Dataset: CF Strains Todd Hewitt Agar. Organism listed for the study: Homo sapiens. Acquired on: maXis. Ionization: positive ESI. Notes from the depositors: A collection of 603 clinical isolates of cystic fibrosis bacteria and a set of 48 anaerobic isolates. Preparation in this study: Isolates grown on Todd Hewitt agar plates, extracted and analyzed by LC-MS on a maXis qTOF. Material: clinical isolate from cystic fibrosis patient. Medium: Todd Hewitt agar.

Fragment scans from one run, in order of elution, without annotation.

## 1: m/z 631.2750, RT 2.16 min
m/e:
631.271 595.323 501.233 456.093 381.228 380.130 351.144 310.136 303.053 302.191 302.131 290.262 265.101 264.104 263.141 263.106 255.106 236.267 209.095 205.115 199.106 188.078 179.083 173.095 171.079 166.053 129.103 126.052
rel_int:
40 12 18 14 13 12 12 12 13 16 14 13 19 12 16 100 15 17 13 12 20 12 13 13 14 20 13 13

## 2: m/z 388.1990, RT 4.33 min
m/e:
384.662 369.675 368.671 362.166 361.664 347.102 345.665 320.143 312.163 297.141 256.127 248.119 241.099 230.121 217.134 199.143 172.155 171.149 165.120 149.029 120.084 116.067 92.942
rel_int:
38 83 46 38 41 29 39 38 52 99 28 28 34 29 36 38 49 100 28 40 33 35 36

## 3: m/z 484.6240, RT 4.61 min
m/e:
479.138 478.126 473.110 472.091 468.151 398.133 398.106 397.998 397.103 384.057 298.074 297.084 296.095 280.063 279.066 279.039 245.037 229.076 227.066 207.042 199.038 198.062 159.039 153.048 136.991 132.058 120.045 117.052
rel_int:
35 29 37 29 28 29 50 27 100 25 38 76 37 39 31 29 45 48 24 28 30 26 24 23 30 24 23 28

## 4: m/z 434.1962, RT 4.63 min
m/e:
396.201 395.197 393.177 387.085 376.171 367.212 365.190 342.122 297.153 296.146 295.137 294.125 285.155 279.125 275.066 250.113 236.759 217.097 197.095 195.080 191.090 184.107 183.121 170.110 169.106 167.093 120.060 111.059
rel_int:
45 100 29 20 15 21 18 15 18 99 22 16 13 19 19 13 13 19 41 14 16 18 13 13 33 13 17 13

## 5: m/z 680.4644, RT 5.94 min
m/e:
680.461 669.854 664.206 652.932 603.123 531.836 522.593 512.211 509.744 502.049 486.273 483.013 461.099 430.868 419.030 414.205 394.831 393.450 387.041 375.031 363.147 333.215 323.171 312.174 283.237 223.065 166.064 80.959
rel_int:
100 22 21 20 20 18 22 17 24 23 17 23 21 18 20 19 20 17 21 17 23 22 22 21 18 20 17 19

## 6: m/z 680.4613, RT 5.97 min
m/e:
680.455 640.335 578.893 574.010 561.303 553.943 542.942 535.947 520.758 516.187 508.053 507.207 453.248 449.030 447.032 419.331 416.969 408.175 405.164 398.017 377.005 338.230 311.026 268.173 194.950 154.035 141.064 126.105
rel_int:
100 29 28 29 29 40 35 28 30 30 30 32 39 34 39 35 35 45 29 31 32 30 43 34 30 30 37 39

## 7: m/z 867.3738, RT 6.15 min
m/e:
456.174 455.165 454.170 453.167 437.195
rel_int:
7 11 28 100 5

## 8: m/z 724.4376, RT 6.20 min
m/e:
664.365 631.018 557.838 549.912 517.918 483.231 481.127 468.858 461.210 459.052 439.195 438.196 437.250 437.192 414.938 405.236 374.185 369.187 355.167 348.033 311.023 304.977 301.222 173.152 165.095 155.088 142.048 131.014
rel_int:
12 16 12 12 12 15 12 12 12 13 33 30 21 100 12 13 11 15 14 15 15 15 18 14 11 13 14 14

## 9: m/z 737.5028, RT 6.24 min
m/e:
737.501 725.685 680.999 679.200 621.294 565.532 552.041 529.785 520.959 510.967 482.927 478.303 438.193 437.192 426.851 386.862 380.969 376.173 352.047 347.118 234.192 198.033 169.050 135.004 120.081 115.076 109.101 96.918
rel_int:
100 9 9 9 11 9 10 14 9 10 13 11 10 20 11 9 11 10 12 11 10 11 12 10 9 12 14 10

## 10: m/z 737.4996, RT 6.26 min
m/e:
737.498 729.664 678.957 650.067 634.299 603.066 592.065 561.997 550.968 543.170 487.086 481.146 438.187 437.193 437.139 400.230 387.155 360.961 360.667 332.701 308.979 274.148 233.168 220.029 215.048 188.947 176.874 151.011
rel_int:
100 9 10 9 11 11 10 10 9 9 12 14 11 20 10 10 14 13 9 12 10 9 10 10 12 12 11 11

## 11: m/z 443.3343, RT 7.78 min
m/e:
443.329 441.418 412.985 409.216 403.186 399.268 391.151 355.164 340.355 340.326 327.298 325.014 312.965 287.980 284.256 283.260 273.131 269.050 268.737 235.160 188.908 181.127 171.110 164.926 155.115 135.001 95.029 79.055
rel_int:
100 11 9 15 10 13 12 14 12 13 13 12 14 13 17 10 10 12 15 11 8 9 10 10 14 11 12 12

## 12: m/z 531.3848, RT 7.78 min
m/e:
531.383 525.980 524.076 516.359 487.388 472.230 471.229 471.013 467.336 464.988 457.738 453.266 428.006 427.952 377.214 372.004 358.145 335.269 324.868 323.121 299.241 288.122 287.923 282.107 205.085 178.111 135.001 109.026
rel_int:
100 10 9 10 7 8 7 9 10 8 12 7 6 9 12 8 11 7 7 11 8 6 9 13 13 11 13 9

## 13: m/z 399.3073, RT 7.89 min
m/e:
399.306 397.224 379.309 363.184 355.216 353.233 350.090 343.129 331.215 309.220 297.017 296.284 285.237 264.151 239.219 230.060 186.104 176.060 172.985 164.926 149.009 124.118 121.100
rel_int:
100 6 10 10 13 11 9 8 8 9 9 6 10 13 6 8 12 9 8 9 10 11 13

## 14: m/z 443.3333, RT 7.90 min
m/e:
443.334 399.234 366.332 356.205 339.215 321.205 320.343 314.782 300.298 299.254 299.141 291.221 243.227 227.055 219.104 201.073 183.101 183.066 155.006 149.016 143.121 123.116 118.963 117.071 100.112 95.087 84.081 71.003
rel_int:
100 9 8 7 5 6 6 6 6 7 8 7 9 5 6 5 4 9 6 6 7 11 8 6 7 7 9 8

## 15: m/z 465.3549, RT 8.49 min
m/e:
465.353 412.379 369.654 369.383 368.350 354.355 354.247 353.229 312.290 311.284 311.093 295.344 277.254 270.058 269.797 237.005 233.997 225.044 215.033 205.074 184.948 176.071 175.031 165.113 149.021 138.046 98.982
rel_int:
100 8 9 5 19 3 5 8 5 15 5 9 7 6 5 5 7 3 9 8 5 5 6 4 5 9 10

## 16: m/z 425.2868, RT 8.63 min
m/e:
425.286 391.760 387.276 386.728 377.291 371.165 324.348 302.116 283.123 281.173 255.160 249.084 246.840 243.233 236.925 228.916 191.890 184.892 181.164 177.167 157.968 129.101 126.973 109.101 104.947 95.085 85.100 77.046
rel_int:
100 8 7 8 7 7 9 9 9 8 10 7 9 7 8 6 7 11 8 7 7 11 8 8 8 7 6 9

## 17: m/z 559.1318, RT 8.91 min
m/e:
559.133 483.433 432.116 429.299 421.231 420.024 393.072 380.209 372.112 359.757 359.147 358.068 357.068 346.885 335.247 320.885 319.320 288.180 229.151 224.070 223.064 213.114 201.048 194.086 178.074 176.063 151.152 80.949
rel_int:
100 11 10 15 11 11 11 10 14 10 10 10 12 13 12 10 10 12 15 10 13 12 16 14 12 11 14 11

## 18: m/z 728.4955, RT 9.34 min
m/e:
689.020 687.444 686.441 685.435 618.997 605.563 592.868 591.668 591.629 591.537 582.195 546.666 525.393 484.750 425.202 351.242 337.099 329.976 249.129 239.241 233.177 215.144 195.011 186.135 177.139 117.091 115.080 87.046
rel_int:
9 17 68 100 8 10 7 8 9 19 8 7 9 7 10 7 7 7 7 8 9 9 7 9 8 7 10 8

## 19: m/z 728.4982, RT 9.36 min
m/e:
728.499 726.600 726.541 688.441 687.550 687.447 686.432 685.436 653.593 611.388 591.536 538.486 534.715 533.066 469.319 418.282 390.259 389.270 360.206 354.729 326.403 308.909 291.269 233.175 186.126 175.136 140.065 117.089
rel_int:
19 12 9 8 9 23 38 100 6 7 20 6 7 7 8 7 8 7 7 7 7 7 9 8 6 8 8 7

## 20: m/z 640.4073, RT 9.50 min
m/e:
640.404 638.651 638.427 638.385 637.386 617.414 565.635 521.335 481.891 472.092 463.304 449.705 343.785 327.205 325.886 319.273 284.811 261.170 259.936 258.167 211.099 203.088 201.118 200.118 166.100 144.078 87.043 64.043
rel_int:
100 13 23 16 18 17 13 15 13 14 12 14 14 15 13 15 13 21 12 15 17 13 14 44 17 18 17 18

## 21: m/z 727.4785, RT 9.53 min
m/e:
727.471 724.517 719.501 687.445 686.441 685.433 622.409 591.514 480.356 468.665 437.189 350.418 311.153 309.143 302.711 278.184 260.167 244.171 235.163 233.184 215.146 203.973 195.020 157.100 133.084 117.096 115.071 99.083
rel_int:
6 6 7 15 35 100 9 6 7 7 7 8 6 9 7 6 6 11 7 8 13 6 8 7 6 8 7 6

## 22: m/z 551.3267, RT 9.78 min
m/e:
551.326 549.293 530.344 424.799 417.322 414.269 377.224 330.290 317.326 299.355 298.344 284.181 280.164 252.128 236.179 234.115 225.222 206.115 204.982 203.074 201.096 190.126 176.068 158.088 157.082 144.074 143.090 115.859
rel_int:
100 16 19 15 15 21 15 14 19 16 23 19 16 15 15 17 15 16 15 19 15 16 15 16 20 15 21 14

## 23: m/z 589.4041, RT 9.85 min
m/e:
589.398 587.601 587.544 490.344 428.226 421.033 413.263 310.314 309.135 286.144 278.200 261.174 241.184 210.117 203.059 202.177 201.826 201.132 201.042 200.131 199.130 199.088 198.144 189.014 176.060 175.148 135.077 123.081
rel_int:
21 13 21 10 10 9 16 9 9 9 11 9 11 8 12 13 9 17 9 23 100 9 10 8 8 10 9 8

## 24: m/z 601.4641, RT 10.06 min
m/e:
601.464 599.416 598.889 598.382 520.990 514.035 502.294 500.976 474.449 467.211 461.309 439.290 409.083 371.161 356.206 347.162 325.165 302.223 291.113 284.811 259.209 202.104 185.037 182.897 171.105 162.057 154.131 134.014
rel_int:
100 9 9 9 9 10 11 9 12 9 9 9 11 10 11 10 10 9 9 11 10 10 10 9 10 9 11 10

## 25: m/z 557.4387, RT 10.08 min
m/e:
557.437 554.870 554.425 513.350 457.298 418.924 416.316 401.248 401.220 360.179 354.860 345.312 343.785 320.860 291.214 285.809 284.807 260.183 252.876 231.111 190.908 176.074 168.020 158.971 144.076 109.960 87.044 86.100
rel_int:
100 19 8 9 12 10 9 9 10 9 7 8 9 8 8 9 8 11 8 8 10 11 10 13 9 10 8 12

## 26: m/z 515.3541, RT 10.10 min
m/e:
515.361 513.497 513.411 509.179 495.350 481.315 479.354 478.306 475.320 469.314 457.287 447.351 404.924 401.220 372.173 344.770 333.273 326.819 319.794 285.254 273.713 256.256 225.948 184.894 176.026 140.962 132.109 65.973
rel_int:
32 12 100 7 7 8 8 9 9 10 9 7 8 7 9 8 7 8 12 9 11 8 11 11 14 8 8 8

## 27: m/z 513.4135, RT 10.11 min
m/e:
513.413 511.393 496.320 495.279 489.804 475.281 465.532 457.291 454.108 449.199 417.136 411.265 393.781 386.939 371.164 337.803 336.248 320.863 318.787 314.186 287.141 283.262 256.279 229.057 205.036 131.008 124.087 93.078
rel_int:
100 4 4 4 5 5 4 4 6 4 5 4 5 4 4 3 4 4 5 4 4 5 6 4 3 4 4 4

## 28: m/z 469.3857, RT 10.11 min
m/e:
469.386 467.305 466.545 465.425 427.290 427.258 425.291 403.398 397.229 389.768 375.297 358.152 355.070 325.749 325.161 285.285 283.267 282.969 279.230 247.049 185.097 183.955 177.973 172.118 160.132 152.100 151.152 147.992
rel_int:
100 6 6 5 5 5 6 6 6 6 5 6 6 6 6 6 9 6 6 7 7 8 5 6 6 6 8 10

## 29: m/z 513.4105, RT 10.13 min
m/e:
513.410 510.851 493.497 476.763 475.436 472.415 471.249 397.165 389.151 382.330 343.117 327.232 308.912 305.188 287.164 283.261 274.282 269.826 256.266 253.103 229.153 190.897 188.867 179.149 157.079 132.102 99.080 86.871
rel_int:
100 7 7 5 5 6 5 5 5 5 6 5 6 5 5 18 5 7 6 6 5 6 6 7 5 5 6 6

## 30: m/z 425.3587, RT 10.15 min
m/e:
425.356 423.399 423.210 399.255 385.183 383.342 361.020 338.790 338.398 307.153 293.117 256.126 254.966 244.083 244.061 237.163 206.939 199.152 194.900 193.045 185.890 170.152 155.003 152.148 125.156 95.081 86.095
rel_int:
100 6 6 6 4 7 5 7 6 7 5 8 5 3 8 4 7 4 11 5 4 7 6 9 5 9 7

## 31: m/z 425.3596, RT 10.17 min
m/e:
425.360 423.317 423.223 371.176 366.370 363.029 312.736 311.223 299.231 293.141 284.932 284.902 259.081 236.913 216.926 214.139 213.081 200.862 199.158 184.888 175.038 166.087 165.898 162.062 149.959 146.913 145.835 123.114
rel_int:
100 3 3 3 3 6 3 3 3 3 3 6 3 5 4 4 4 6 4 6 5 3 7 5 5 4 5 6

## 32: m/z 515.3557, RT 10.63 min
m/e:
515.352 513.416 498.390 471.293 470.124 469.310 412.262 400.051 364.789 363.169 317.865 316.010 314.017 301.260 295.214 271.160 256.260 255.062 252.971 247.208 235.004 229.157 176.060 162.049 161.132 145.068 90.974 87.981
rel_int:
100 34 14 13 23 28 16 14 19 17 17 14 19 26 16 13 31 16 15 17 14 16 16 19 20 20 20 22

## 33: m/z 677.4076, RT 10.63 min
m/e:
677.410 675.612 675.483 675.431 675.272 631.402 563.467 537.536 496.151 466.850 464.923 458.320 391.257 375.914 375.170 372.081 344.995 342.765 317.946 226.947 221.083 186.121 185.113 177.109 176.066 135.004 124.067 108.088
rel_int:
100 15 17 39 18 28 16 17 23 18 17 16 20 15 15 15 16 20 15 14 15 19 23 18 15 15 24 20

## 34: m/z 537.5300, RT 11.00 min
m/e:
505.227 491.227 471.351 413.208 408.795 371.156 336.800 321.192 314.085 311.017 300.301 299.299 291.793 284.347 284.266 283.280 282.276 281.296 252.989 204.913 199.963 196.958 177.074 176.062 175.040 163.003 162.904 162.053
rel_int:
10 8 7 11 8 6 9 7 7 7 9 24 8 7 6 13 100 11 7 9 6 6 8 15 13 12 8 10

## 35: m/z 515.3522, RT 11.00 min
m/e:
515.352 513.417 513.329 512.280 474.255 472.750 471.280 412.271 381.796 357.334 325.937 319.222 312.049 291.111 284.286 283.255 281.281 279.966 243.843 226.945 210.058 184.890 176.059 175.031 158.963 148.957 106.949 86.096
rel_int:
100 20 12 10 12 10 10 17 10 15 14 14 13 14 10 10 12 14 10 12 10 14 12 23 11 16 12 17

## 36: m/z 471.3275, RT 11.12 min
m/e:
471.330 469.368 468.424 431.339 363.139 317.213 303.112 302.804 302.016 285.816 269.859 252.968 251.090 219.834 216.917 211.058 210.051 184.886 175.044 174.056 172.116 163.116 162.049 160.079 158.016 153.050 125.092 81.950
rel_int:
100 17 12 15 14 13 14 16 17 16 20 16 14 13 13 16 15 17 15 19 15 15 17 16 12 14 12 22

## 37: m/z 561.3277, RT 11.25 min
m/e:
561.323 559.519 559.383 516.527 515.325 514.370 500.982 449.297 411.262 366.002 343.719 342.769 338.246 315.196 301.122 299.307 268.835 233.238 226.945 218.916 202.059 194.904 176.066 162.055 141.060 120.991 116.975 90.979
rel_int:
100 67 63 12 15 10 12 11 9 9 11 9 13 11 9 14 11 10 10 10 14 10 22 11 12 10 12 15

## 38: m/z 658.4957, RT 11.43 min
m/e:
658.494 656.477 593.052 547.371 546.726 546.367 545.365 544.381 445.316 402.877 330.046 315.970 304.351 303.879 287.969 283.282 252.881 244.247 243.117 242.841 226.874 226.078 225.079 216.931 190.062 175.030 158.976 90.974
rel_int:
100 29 14 36 15 39 16 19 13 14 19 18 16 16 16 18 14 22 19 14 14 17 15 14 16 19 15 16

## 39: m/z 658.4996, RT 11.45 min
m/e:
658.499 656.969 656.492 655.951 643.965 627.201 547.363 546.381 544.349 494.393 457.974 434.266 432.230 422.965 378.867 366.879 336.805 312.036 283.125 226.950 187.149 176.064 169.059 164.120 158.963 133.086 132.031 90.978
rel_int:
100 13 25 14 13 13 12 23 23 13 14 12 14 14 13 16 13 14 13 19 16 12 13 12 14 24 14 14

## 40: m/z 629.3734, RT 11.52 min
m/e:
629.374 627.623 627.264 626.433 626.304 585.389 563.412 549.000 493.278 463.164 422.795 377.095 357.352 355.105 341.096 329.240 305.009 298.023 259.959 234.980 227.955 226.955 176.055 162.047 158.975 135.004 132.988 90.977
rel_int:
100 16 12 25 13 13 12 16 15 13 13 15 13 15 12 12 12 13 14 14 14 27 13 15 13 13 15 18

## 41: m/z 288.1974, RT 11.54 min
m/e:
288.200 286.179 270.181 256.077 216.108 216.088 213.141 200.071 189.172 189.076 188.073 187.064 186.055 177.020 176.069 175.063 174.055 173.062 162.058 161.062 150.084 147.068 146.061 143.065 133.055 132.059 131.893 82.947
rel_int:
79 38 11 14 11 12 13 11 13 10 56 11 56 13 27 100 11 12 17 15 12 44 37 11 17 12 15 12

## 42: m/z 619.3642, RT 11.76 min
m/e:
619.364 617.507 617.421 617.361 617.289 616.607 596.254 576.413 573.364 535.371 489.474 484.980 474.318 437.275 437.196 382.988 339.888 331.211 221.065 216.926 199.130 181.940 176.066 167.854 162.054 135.024 131.055 117.093
rel_int:
100 10 9 12 13 14 14 17 11 14 11 10 9 11 15 10 12 10 12 13 9 10 17 13 11 11 11 11

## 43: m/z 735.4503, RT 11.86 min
m/e:
735.456 733.543 733.460 733.053 647.398 631.044 605.392 569.757 539.382 516.188 433.179 396.109 396.061 371.051 370.234 320.974 310.897 304.037 288.190 286.906 260.944 255.231 229.139 227.781 226.951 176.065 174.978 98.919
rel_int:
100 21 14 13 11 15 12 14 12 17 12 12 13 14 12 16 11 12 11 11 15 11 13 17 34 13 13 15

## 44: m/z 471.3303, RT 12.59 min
m/e:
471.330 469.378 427.302 415.270 411.321 387.651 374.973 371.252 371.118 370.112 337.708 335.163 328.320 316.137 303.018 288.267 239.915 233.112 228.858 216.932 181.132 137.004 135.003 132.988 116.051 112.076 107.968 90.979
rel_int:
100 11 10 10 11 12 11 13 11 19 11 14 9 13 10 11 10 14 14 9 16 11 14 10 15 11 14 14

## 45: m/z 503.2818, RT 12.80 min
m/e:
503.280 501.386 501.339 458.226 457.282 435.349 413.247 400.691 400.265 400.233 399.238 371.163 370.962 366.256 357.216 323.947 312.047 307.147 298.973 266.168 252.877 241.098 218.110 202.044 176.064 162.054 138.070 90.974
rel_int:
100 10 8 12 24 11 12 10 11 11 8 13 9 8 7 7 9 8 12 9 19 12 14 9 14 11 8 11

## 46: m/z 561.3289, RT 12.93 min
m/e:
561.328 559.515 559.384 558.564 558.439 544.341 543.223 515.319 513.439 509.891 499.561 493.245 465.900 374.189 372.121 365.095 343.127 339.081 308.293 301.973 298.985 296.293 289.063 280.978 226.957 218.918 183.067 176.056
rel_int:
100 27 58 9 8 8 9 8 6 7 11 7 9 8 8 10 8 8 11 12 7 8 7 7 11 12 10 10

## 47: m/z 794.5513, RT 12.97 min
m/e:
792.550 792.066 706.976 664.459 663.455 609.402 608.397 607.480 607.390 552.367 552.330 551.324 526.890 503.037 490.190 481.327 455.310 426.020 397.080 381.886 379.234 325.819 298.029 226.957 218.920 173.161 130.160 86.101
rel_int:
13 13 12 28 95 17 16 12 88 12 14 48 13 13 12 15 15 13 12 12 14 14 12 13 12 12 100 18

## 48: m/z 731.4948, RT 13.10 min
m/e:
689.441 688.446 687.522 687.445 686.441 685.438 226.951
rel_int:
6 21 4 89 100 8 4

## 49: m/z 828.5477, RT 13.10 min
m/e:
691.762 687.158 686.437 685.585 685.434 664.457 663.473 607.390 558.865 521.887 496.283 495.263 420.878 420.776 352.894 258.261 251.135 226.951 216.918 175.134 169.107 167.103 166.097 165.114 163.123 162.101 125.070 124.087
rel_int:
16 15 14 14 12 25 16 13 13 13 17 12 14 15 24 17 13 16 14 27 13 32 100 24 19 16 12 15

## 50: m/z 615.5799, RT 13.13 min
m/e:
615.579 613.339 574.889 488.324 425.965 364.812 343.130 342.872 342.213 340.964 329.150 301.198 294.228 286.055 282.288 244.833 241.732 232.967 226.956 218.920 216.919 216.163 214.925 158.964 107.966 90.981 87.044 80.958
rel_int:
100 9 6 6 6 6 8 6 7 8 7 6 7 6 6 7 6 8 9 9 17 6 6 7 9 9 7 9

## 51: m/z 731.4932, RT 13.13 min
m/e:
728.458 688.452 687.651 687.598 687.523 687.443 686.538 686.440 685.438 671.122 591.505 509.404 388.857 362.932 226.951 162.054 158.963 106.952
rel_int:
5 29 5 5 5 100 8 81 10 4 4 4 6 6 7 7 10 4

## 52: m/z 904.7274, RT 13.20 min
m/e:
702.892 664.457 663.458 634.886 632.957 626.860 607.392 566.879 498.899 492.672 430.909 429.090 407.336 363.941 362.926 360.915 330.658 295.101 294.937 263.257 244.156 243.290 242.284 241.176 226.952 216.092 158.989 158.962
rel_int:
20 18 14 21 14 14 14 18 22 14 57 33 13 16 44 13 13 13 19 13 13 15 81 26 100 13 16 16
